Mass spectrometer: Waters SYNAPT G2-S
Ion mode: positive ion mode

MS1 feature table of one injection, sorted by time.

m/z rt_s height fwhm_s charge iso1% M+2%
280.0937 18 2.2e2 48 - - -
112.9692 18 1.9e2 40 - - -
127.9553 18 1.8e2 16 - - -
145.1040 26 1.9e2 51 - - -
192.9387 31 3.1e2 40 - - -
124.9673 34 3.9e2 24 - - -
242.8808 34 3.7e2 20 - - -
115.9791 38 2.5e2 76 - - -
292.8626 38 1.9e2 36 - - -
291.8662 38 1.9e2 24 - - -
155.9629 38 1.7e2 40 - - -
214.8921 38 1.6e2 31 - - -
387.1354 38 1.4e2 33 - - -
226.9247 42 1.7e2 61 - - -
155.9852 46 2.5e2 48 - - -
272.8748 46 2.2e2 36 - - -
218.8673 46 1.8e2 21 - - -
218.9318 54 4.0e2 23 - - -
352.1914 54 4.0e2 61 - - -
139.1220 54 3.8e2 16 - - -
266.9140 54 2.3e2 44 - - -
184.9666 54 1.8e2 44 - - -
111.0918 54 1.6e2 23 - - -
138.9773 54 1.6e2 24 - - -
279.8645 59 3.0e2 92 - - -
192.9324 59 2.9e2 44 - - -
217.8602 59 2.2e2 43 - - -
194.0061 59 2.1e2 31 - - -
307.8627 59 1.7e2 64 - - -
185.1141 62 1.6e2 56 - - -
145.0346 62 1.4e2 43 - - -
131.9746 66 2.4e2 36 - - -
182.9833 66 1.7e2 52 - - -
218.8649 66 1.7e2 31 - - -
245.8766 70 2.7e2 52 - - -
339.1959 70 2.5e2 56 - - -
375.8511 70 1.4e2 28 - - -
276.9074 70 1.3e2 31 - - -
221.8932 70 1.3e2 52 - - -
166.9324 70 1.2e2 33 - - -
295.8358 74 3.5e2 39 - - -
194.9534 74 1.9e2 20 - - -
105.0335 74 1.6e2 49 - - -
193.9407 74 1.4e2 36 - - -
118.9755 74 1.3e2 24 - - -
262.8621 78 3.0e2 72 - - -
287.9180 78 2.3e2 64 - - -
184.9698 78 2.1e2 33 - - -
246.8929 82 3.6e2 23 - - -
230.9568 82 3.4e2 41 - - -
175.9197 82 2.1e2 39 - - -
207.9870 87 3.8e2 33 - - -
234.9490 87 2.4e2 35 - - -
330.8490 87 2.3e2 56 - - -
194.9072 87 1.9e2 28 - - -
141.0709 87 1.9e2 56 - - -
154.9743 87 1.8e2 23 - - -
219.9321 90 2.4e2 56 - - -
270.9161 90 2.3e2 33 - - -
248.9689 90 1.8e2 33 - - -
366.1046 90 1.5e2 20 - - -
267.8975 90 1.3e2 51 - - -
237.9341 93 2.6e2 48 - - -
188.9385 93 2.3e2 72 - - -
278.8315 93 2.1e2 59 - - -
123.0556 93 2.1e2 39 - - -
122.0599 93 1.4e2 48 - - -
195.9312 98 2.6e2 44 - - -
101.9393 98 1.8e2 33 - - -
286.9172 102 3.3e2 28 - - -
323.2255 102 2.4e2 92 - - -
280.0929 102 2.0e2 28 - - -
273.8882 102 1.9e2 79 - - -
262.8567 102 1.9e2 33 - - -
270.9064 106 3.8e2 49 - - -
172.9775 106 2.2e2 24 - - -
250.9554 106 1.6e2 20 - - -
244.9176 110 2.0e2 28 - - -
380.2257 110 1.4e2 49 - - -
135.0437 114 3.5e2 44 - - -
152.9801 121 1.9e2 40 - - -
292.0719 130 2.2e2 36 - - -
195.0997 134 3.7e2 25 - - -
105.9538 138 3.4e2 61 - - -
269.9101 143 3.6e2 109 - - -
295.1942 143 2.8e2 36 - - -
165.9908 146 2.9e2 36 - - -
290.0743 146 2.8e2 81 - - -
146.9801 149 3.2e2 84 - - -
141.9352 154 2.8e2 117 - - -
429.2376 158 3.4e2 79 - - -
244.9177 158 2.6e2 48 - - -
202.8943 158 2.0e2 23 - - -
557.8514 162 2.9e2 32 - - -
227.8820 162 2.5e2 60 - - -
672.6717 162 2.3e2 32 - - -
118.0657 162 2.3e2 60 - - -
152.9791 162 2.1e2 40 - - -
124.9560 166 3.8e2 99 - - -
126.9596 171 2.5e2 72 - - -
